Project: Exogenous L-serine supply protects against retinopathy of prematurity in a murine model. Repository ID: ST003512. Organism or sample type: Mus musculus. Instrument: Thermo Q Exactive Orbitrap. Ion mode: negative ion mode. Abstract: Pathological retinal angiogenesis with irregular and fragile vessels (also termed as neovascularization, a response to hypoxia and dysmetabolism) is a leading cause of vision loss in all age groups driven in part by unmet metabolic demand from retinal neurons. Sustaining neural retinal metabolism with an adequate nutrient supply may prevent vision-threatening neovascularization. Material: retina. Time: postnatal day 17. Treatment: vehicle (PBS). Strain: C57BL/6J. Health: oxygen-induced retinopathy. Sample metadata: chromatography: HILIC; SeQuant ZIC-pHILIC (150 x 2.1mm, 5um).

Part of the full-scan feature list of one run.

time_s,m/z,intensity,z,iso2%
1319,196.905,2.2e4,-,-
1319,183.933,1.8e4,-,-
1319,101.003,1.6e4,-,-
1319,202.939,1.5e4,-,-
1319,218.925,1.3e4,-,-
1319,101.988,1.3e4,-,-
1320,156.942,7.1e4,-,-
1320,344.822,4.9e4,-,-
1320,162.920,2.6e4,-,-
1320,217.835,2.1e4,-,-
1320,782.654,1.3e4,-,-
1321,238.887,3.8e4,-,-
1321,204.858,2.6e4,-,-
1321,125.899,2.5e4,-,-
1321,100.966,1.4e4,-,-
1321,676.691,1.4e4,-,-
1321,138.910,1.3e4,-,-
1323,184.934,1.5e4,-,-
1323,204.938,1.2e4,-,-
1324,493.783,1.2e4,-,-
1331,94.962,3.0e4,-,-
1339,116.936,1.2e4,-,-
1340,94.963,3.1e4,-,-
1340,230.074,1.4e4,-,-
1342,185.089,4.5e4,-,-
1342,245.053,4.3e4,-,-
1342,201.063,2.8e4,-,-
1342,229.079,2.7e4,-,-
1342,145.065,1.2e4,-,-
1343,246.048,1.3e4,-,-
1346,94.996,3.3e4,-,-
1347,146.100,6.4e4,-,-
1347,120.015,5.2e4,-,-
1347,319.062,1.3e4,-,-
1353,195.085,2.2e4,-,-
1354,178.058,1.6e4,-,-
1358,138.092,4.4e4,-,-
1358,211.059,2.0e4,-,-
1360,221.067,1.2e4,-,-
1360,205.093,1.2e4,-,-
